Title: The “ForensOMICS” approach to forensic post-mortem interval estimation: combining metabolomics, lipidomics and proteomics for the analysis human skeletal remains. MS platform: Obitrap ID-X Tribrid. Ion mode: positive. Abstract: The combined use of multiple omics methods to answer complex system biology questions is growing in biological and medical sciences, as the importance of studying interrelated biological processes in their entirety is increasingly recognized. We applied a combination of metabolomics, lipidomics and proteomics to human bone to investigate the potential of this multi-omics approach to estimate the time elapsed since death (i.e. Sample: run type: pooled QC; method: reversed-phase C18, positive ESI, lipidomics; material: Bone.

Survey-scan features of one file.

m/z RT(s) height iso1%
727.526 813 7.0e5 -
872.771 813 6.3e5 -
642.445 813 6.3e5 -
1011.689 813 5.9e5 86
771.552 813 5.6e5 -
914.851 813 5.5e5 -
508.457 813 5.2e5 -
510.367 814 6.2e5 -
602.944 815 8.5e5 -
525.043 815 6.5e5 -
569.069 815 8.3e5 -
931.634 815 8.2e5 -
910.625 815 5.4e5 -
944.862 815 5.2e5 73
897.787 816 7.1e5 -
923.803 817 8.7e5 48
898.789 817 7.1e5 -
640.404 817 5.3e5 64
890.849 817 1.6e6 -
867.776 818 1.5e6 -
505.036 818 5.3e5 -
876.799 819 1.6e6 53
874.784 819 1.1e6 -
583.744 819 6.9e5 -
888.836 819 2.0e6 66
841.761 819 1.4e6 52
868.779 819 1.1e6 -
891.854 819 1.1e6 -
916.867 819 6.8e5 -
893.791 820 5.3e5 -
810.790 821 7.6e5 52
627.102 823 1.2e6 -
656.787 823 7.0e5 -
495.024 823 6.6e5 -
641.777 824 9.8e5 90
567.696 824 5.3e5 -
582.037 825 7.7e5 -
492.377 825 5.0e5 -
910.124 826 9.3e5 -
903.128 826 5.7e5 -
727.997 826 5.5e5 62
705.985 826 5.0e5 -
959.881 827 1.6e6 -
874.784 828 1.8e6 57
876.799 828 1.7e6 -
902.815 828 1.5e6 -
900.800 828 1.2e6 -
986.907 828 6.4e5 58
958.878 829 2.2e6 -
937.818 829 2.1e6 70
984.894 829 7.8e5 73
709.823 829 6.0e5 72
913.809 829 8.6e5 -
885.787 831 6.3e5 64
874.783 831 2.0e6 52
876.798 831 1.7e6 45
902.814 831 1.5e6 63
900.800 831 1.3e6 -
848.768 831 8.1e5 -
652.124 836 5.9e5 -
888.836 839 6.1e5 -
862.820 839 5.9e5 64
493.651 840 1.2e6 -
622.773 840 6.0e5 -
495.358 844 5.8e5 -
661.487 844 5.5e5 -
920.863 844 5.2e5 66
876.798 845 2.0e6 -
874.784 845 2.0e6 -
895.808 847 5.7e5 61
864.837 848 2.0e6 70
890.852 848 1.8e6 62
869.792 848 7.9e5 70
666.466 848 7.9e5 -
652.124 848 5.0e5 -
534.721 849 5.1e5 -
888.110 850 1.9e6 -
757.035 850 1.6e6 -
841.523 850 1.0e6 52
508.660 850 1.0e6 -
968.667 850 8.0e5 -
910.624 850 6.7e5 -
798.500 850 6.3e5 -
867.101 850 6.3e5 -
705.985 850 5.7e5 77
776.487 850 5.6e5 -
639.946 850 5.1e5 -
986.910 853 7.7e5 59
528.907 854 5.2e5 -
900.799 856 2.2e6 -
848.768 856 1.8e6 -
934.878 858 1.3e6 73
960.894 858 1.2e6 72
908.863 858 6.8e5 69
597.047 864 5.2e5 -
681.140 865 5.0e5 -
902.815 866 1.9e6 56
874.784 866 1.9e6 60
900.800 866 1.3e6 -
848.769 866 7.0e5 -
683.972 866 5.6e5 -
703.537 868 5.5e5 -
508.660 868 8.3e5 -
932.137 868 6.7e5 -
834.614 868 5.9e5 -
727.998 868 5.2e5 -
874.784 875 2.1e6 48
876.798 875 2.1e6 50
902.814 875 1.4e6 48
900.800 875 1.4e6 54
812.727 876 5.0e5 78
874.784 882 1.4e6 -
848.768 882 6.8e5 -
901.804 883 5.7e5 -
988.925 884 6.3e5 78
876.798 885 1.9e6 60
874.784 885 1.8e6 -
902.814 885 1.7e6 72
900.799 885 1.1e6 -
495.358 887 6.0e5 -
659.512 887 6.8e5 -
931.634 887 6.4e5 -
885.548 887 5.6e5 -
888.611 888 8.4e5 -
582.037 888 8.3e5 -
577.868 888 5.3e5 -
495.024 889 9.9e5 -
548.503 889 7.5e5 -
656.453 889 7.4e5 -
709.822 889 5.5e5 -
729.591 890 9.8e5 -
695.481 890 7.8e5 -
608.098 890 7.2e5 -
661.958 890 7.1e5 -
823.074 890 6.7e5 -
1011.690 890 6.1e5 -
754.474 890 6.0e5 -
671.463 891 6.7e5 -
749.539 891 6.6e5 -
452.358 891 6.1e5 -
